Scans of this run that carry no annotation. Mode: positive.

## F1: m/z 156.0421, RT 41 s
[72.9374,52]
[73.9378,3]
[74.0966,15]
[90.9476,32]
[108.9581,11]
[113.9637,81]
[114.9651,7]
[115.9636,10]
[130.0627,10]
[131.9742,51]
[132.9759,7]
[133.9746,3]
[156.0421,100]

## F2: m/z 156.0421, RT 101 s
[72.9373,46]
[74.0968,16]
[74.9378,2]
[90.9478,23]
[108.9581,3]
[113.9637,74]
[114.9664,8]
[115.9639,8]
[130.0629,10]
[131.9742,44]
[132.9588,4]
[132.9758,3]
[140.9521,2]
[156.0421,100]

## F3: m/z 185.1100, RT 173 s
[84.9598,100]
[87.8994,3]
[90.0448,3]
[91.8618,3]
[100.0528,3]
[102.9700,27]
[120.9809,21]
[134.0125,6]
[143.9968,22]
[160.9743,4]
[162.0073,28]

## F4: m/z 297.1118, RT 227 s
[84.9599,28]
[123.0519,6]
[131.0490,7]
[133.0647,73]
[149.0598,14]
[158.9278,12]
[176.9386,27]
[204.9336,25]
[214.9161,8]
[222.9438,13]
[232.9278,92]
[233.0964,7]
[250.9390,100]
[261.0901,10]
[262.8529,6]
[279.1016,11]
[297.1114,23]

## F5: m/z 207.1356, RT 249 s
[84.9598,100]
[102.9704,30]
[115.9642,5]
[120.9808,8]
[143.9966,38]
[149.0591,11]
[162.0078,4]
[189.0929,4]
[207.1361,20]

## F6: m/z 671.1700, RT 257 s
[223.0274,4]
[247.0278,4]
[251.0231,6]
[265.0383,3]
[319.0621,6]
[325.0745,5]
[337.0742,51]
[338.0781,4]
[355.0854,100]
[356.0873,9]
[373.0959,37]
[374.0994,3]
[391.0617,7]
[635.1972,12]
[636.1990,3]

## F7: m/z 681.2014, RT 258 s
[223.0279,5]
[251.0222,4]
[319.0645,12]
[325.0742,4]
[337.0744,58]
[355.0850,100]
[356.0890,4]
[373.0964,31]
[383.0801,53]
[401.0912,15]
[401.7576,3]
[635.1924,4]
[664.4074,4]

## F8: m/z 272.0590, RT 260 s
[56.9654,6]
[84.9598,7]
[102.9701,7]
[107.1185,6]
[223.0650,7]
[229.0287,7]
[231.0330,12]
[238.0336,8]
[249.0428,100]
[267.0539,77]

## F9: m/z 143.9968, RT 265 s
[56.9652,6]
[70.0129,4]
[79.0181,38]
[84.9598,43]
[88.0232,42]
[97.0076,8]
[97.0284,4]
[102.9702,13]
[120.0237,10]
[120.9808,9]
[121.9662,10]
[122.0192,100]

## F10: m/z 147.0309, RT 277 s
[97.0077,7]
[122.0194,11]
[123.9644,25]
[124.0150,100]
[142.0257,19]

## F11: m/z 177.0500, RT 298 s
[58.0654,6]
[88.0215,16]
[108.8428,3]
[119.0490,17]
[149.0233,100]
[159.1165,5]
[166.9098,4]
[172.9526,6]

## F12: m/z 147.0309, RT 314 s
[64.9276,12]
[97.0077,3]
[122.0192,11]
[123.9644,44]
[124.0149,100]
[142.0255,18]
[147.0309,6]

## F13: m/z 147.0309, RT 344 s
[64.9275,12]
[97.0074,3]
[122.0190,7]
[123.9643,65]
[124.0149,100]
[142.0253,16]

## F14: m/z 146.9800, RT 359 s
[64.9276,17]
[97.0076,3]
[102.9895,4]
[105.9538,4]
[119.0491,4]
[122.0192,10]
[123.9645,90]
[124.0150,100]
[142.0254,19]

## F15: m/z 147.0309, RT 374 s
[64.9276,12]
[97.0077,3]
[102.9897,3]
[105.9538,9]
[119.0854,3]
[122.0190,4]
[123.9644,88]
[124.0149,100]
[142.0261,15]
[147.0311,3]

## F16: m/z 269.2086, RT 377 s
[66.9116,5]
[69.0697,6]
[80.9480,15]
[204.9990,6]
[269.2087,100]

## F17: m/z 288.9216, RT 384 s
[84.9598,6]
[90.9766,100]
[92.0110,4]
[104.9768,5]
[220.9345,22]
[242.9075,11]

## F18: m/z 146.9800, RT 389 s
[64.9276,16]
[105.9536,7]
[122.0193,11]
[123.9643,100]
[124.0149,89]
[142.0254,17]
[146.9808,3]

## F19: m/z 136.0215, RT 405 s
[53.0360,2]
[70.9307,2]
[76.9283,2]
[78.8873,2]
[91.0541,3]
[94.9001,3]
[107.0491,3]
[107.0856,3]
[109.0764,2]
[132.9845,2]
[136.0215,100]

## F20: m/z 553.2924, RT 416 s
[202.1691,8]
[357.7119,8]
[376.3713,8]
[481.2045,8]
[482.1990,9]
[497.2309,13]
[509.2283,14]
[524.2533,42]
[525.2516,10]
[553.2918,100]

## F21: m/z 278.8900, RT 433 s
[80.9480,100]
[90.9768,10]
[240.8176,6]

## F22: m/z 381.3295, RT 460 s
[81.9853,4]
[118.0576,4]
[129.0482,22]
[145.0429,24]
[156.1097,4]
[278.9855,4]
[279.2591,4]
[347.1407,4]
[348.7048,5]
[381.3305,100]

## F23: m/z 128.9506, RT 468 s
[55.9349,14]
[59.9306,10]
[72.9374,5]
[77.0011,3]
[85.0070,31]
[86.0064,100]
[88.9526,3]
[94.0120,9]
[95.0118,21]
[98.0136,5]
[111.9684,27]
[112.9667,10]
[118.9671,4]
[128.9508,16]

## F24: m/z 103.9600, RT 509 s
[58.0655,14]
[62.9295,100]

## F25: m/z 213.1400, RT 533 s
[88.0758,7]
[90.9032,8]
[129.0478,5]
[131.9297,23]
[145.0430,9]
[149.9405,100]
[167.9514,14]
[172.9563,7]
[213.1420,30]

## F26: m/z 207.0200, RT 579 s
[115.9641,100]
[116.9722,5]
[133.9746,46]
[156.9909,4]
[165.9911,6]
[184.0017,15]

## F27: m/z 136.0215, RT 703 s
[109.0755,4]
[136.0215,100]

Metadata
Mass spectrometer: Q Exactive
Method: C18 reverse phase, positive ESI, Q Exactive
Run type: standard
Dataset: ONR Primary Bile acids
